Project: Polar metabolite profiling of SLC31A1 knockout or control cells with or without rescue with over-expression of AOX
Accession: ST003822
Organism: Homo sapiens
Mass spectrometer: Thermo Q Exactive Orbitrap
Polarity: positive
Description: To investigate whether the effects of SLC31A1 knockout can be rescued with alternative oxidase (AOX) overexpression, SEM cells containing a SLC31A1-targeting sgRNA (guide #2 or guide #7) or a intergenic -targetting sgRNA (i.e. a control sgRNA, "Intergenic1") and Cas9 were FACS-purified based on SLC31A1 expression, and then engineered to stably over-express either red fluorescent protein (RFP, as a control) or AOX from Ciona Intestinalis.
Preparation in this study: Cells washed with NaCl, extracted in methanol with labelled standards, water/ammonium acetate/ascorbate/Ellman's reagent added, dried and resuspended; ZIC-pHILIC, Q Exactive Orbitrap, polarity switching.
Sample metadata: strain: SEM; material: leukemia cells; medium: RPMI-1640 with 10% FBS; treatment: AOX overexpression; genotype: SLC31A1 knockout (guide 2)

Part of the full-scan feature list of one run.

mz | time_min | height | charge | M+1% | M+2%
166.050 | 9.80 | 8.4e4 | - | - | -
148.108 | 9.80 | 7.4e4 | - | - | -
195.077 | 9.80 | 7.2e4 | - | - | -
421.334 | 9.80 | 5.7e4 | - | - | -
480.133 | 9.80 | 5.5e4 | - | - | -
303.081 | 9.82 | 2.4e5 | - | - | -
277.055 | 9.82 | 2.0e5 | - | - | -
446.093 | 9.82 | 1.7e5 | - | - | -
148.067 | 9.82 | 1.6e5 | - | - | -
292.113 | 9.82 | 1.4e5 | - | - | -
149.057 | 9.82 | 1.1e5 | - | - | -
264.090 | 9.82 | 9.4e4 | - | - | -
235.056 | 9.82 | 8.3e4 | - | - | -
213.160 | 9.82 | 8.1e4 | - | - | -
202.071 | 9.82 | 8.0e4 | - | - | -
556.148 | 9.82 | 7.5e4 | - | - | -
229.082 | 9.82 | 7.2e4 | - | - | -
258.080 | 9.82 | 6.5e4 | - | - | -
85.028 | 9.82 | 6.1e4 | - | - | -
142.050 | 9.82 | 6.1e4 | - | - | -
311.108 | 9.82 | 5.9e4 | - | - | -
113.023 | 9.82 | 5.3e4 | - | - | -
491.032 | 9.85 | 3.0e5 | 1 | 32 | -
86.096 | 9.85 | 2.4e5 | - | - | -
642.029 | 9.85 | 2.4e5 | 1 | 38 | -
320.060 | 9.85 | 1.7e5 | - | - | -
128.143 | 9.85 | 1.6e5 | - | - | -
465.991 | 9.85 | 1.4e5 | - | - | -
194.045 | 9.85 | 9.3e4 | - | - | -
166.014 | 9.85 | 8.9e4 | - | - | -
110.057 | 9.85 | 8.4e4 | - | - | -
156.029 | 9.85 | 7.3e4 | - | - | -
107.008 | 9.85 | 5.7e4 | - | - | -
95.006 | 9.85 | 5.7e4 | - | - | -
153.066 | 9.85 | 5.5e4 | - | - | -
75.100 | 9.85 | 5.1e4 | - | - | -
347.096 | 9.87 | 2.7e5 | - | - | -
877.040 | 9.87 | 1.8e5 | - | - | -
205.082 | 9.87 | 1.6e5 | - | - | -
660.041 | 9.87 | 9.8e4 | - | - | -
425.128 | 9.87 | 8.2e4 | - | - | -
752.064 | 9.87 | 7.3e4 | - | - | -
488.002 | 9.87 | 7.1e4 | - | - | -
332.097 | 9.87 | 7.0e4 | - | - | -
416.139 | 9.87 | 6.9e4 | - | - | -
284.097 | 9.87 | 6.6e4 | - | - | -
362.107 | 9.87 | 6.0e4 | - | - | -
216.050 | 9.87 | 5.0e4 | - | - | -
428.272 | 9.87 | 4.9e4 | - | - | -
325.042 | 9.90 | 3.5e5 | - | - | -
189.196 | 9.90 | 3.3e5 | - | - | -
239.066 | 9.90 | 2.7e5 | - | - | -
410.128 | 9.90 | 2.1e5 | - | - | -
72.044 | 9.90 | 1.5e5 | - | - | -
122.096 | 9.90 | 1.5e5 | - | - | -
97.028 | 9.90 | 1.4e5 | - | - | -
405.008 | 9.90 | 1.2e5 | - | - | -
489.114 | 9.90 | 1.1e5 | - | - | -
305.097 | 9.90 | 1.0e5 | - | - | -
450.004 | 9.90 | 9.5e4 | - | - | -
146.980 | 9.90 | 8.9e4 | - | - | -
205.191 | 9.90 | 7.9e4 | - | - | -
509.042 | 9.90 | 7.6e4 | - | - | -
393.289 | 9.90 | 6.5e4 | - | - | -
791.148 | 9.90 | 6.3e4 | - | - | -
178.071 | 9.90 | 6.1e4 | - | - | -
228.232 | 9.90 | 5.9e4 | - | - | -
472.129 | 9.92 | 3.1e5 | - | - | -
174.040 | 9.92 | 2.3e5 | - | - | -
506.013 | 9.92 | 1.6e5 | - | - | -
315.058 | 9.92 | 1.3e5 | - | - | -
167.068 | 9.92 | 1.2e5 | - | - | -
276.118 | 9.92 | 1.1e5 | - | - | -
277.150 | 9.92 | 9.1e4 | - | - | -
323.107 | 9.92 | 8.9e4 | - | - | -
212.043 | 9.92 | 8.2e4 | - | - | -
350.107 | 9.92 | 6.7e4 | - | - | -
139.050 | 9.92 | 6.0e4 | - | - | -
158.081 | 9.92 | 5.4e4 | - | - | -
112.039 | 9.95 | 2.9e5 | - | - | -
392.117 | 9.95 | 1.9e5 | - | - | -
365.105 | 9.95 | 1.5e5 | - | - | -
306.082 | 9.95 | 1.4e5 | - | - | -
602.155 | 9.95 | 1.2e5 | - | - | -
422.035 | 9.95 | 9.6e4 | - | - | -
255.064 | 9.95 | 9.5e4 | - | - | -
233.027 | 9.95 | 7.2e4 | - | - | -
516.155 | 9.95 | 5.2e4 | - | - | -
215.055 | 9.97 | 2.8e5 | - | - | -
352.123 | 9.97 | 1.1e5 | - | - | -
260.053 | 9.97 | 1.1e5 | - | - | -
197.045 | 9.97 | 8.5e4 | - | - | -
371.059 | 9.97 | 7.3e4 | - | - | -
325.095 | 9.97 | 5.7e4 | - | - | -
630.066 | 10.00 | 2.1e5 | - | - | -
757.081 | 10.00 | 1.9e5 | 1 | 39 | -
211.064 | 10.00 | 1.0e5 | - | - | -
126.055 | 10.00 | 8.3e4 | - | - | -
422.128 | 10.00 | 7.6e4 | - | - | -
398.128 | 10.00 | 7.0e4 | - | - | -
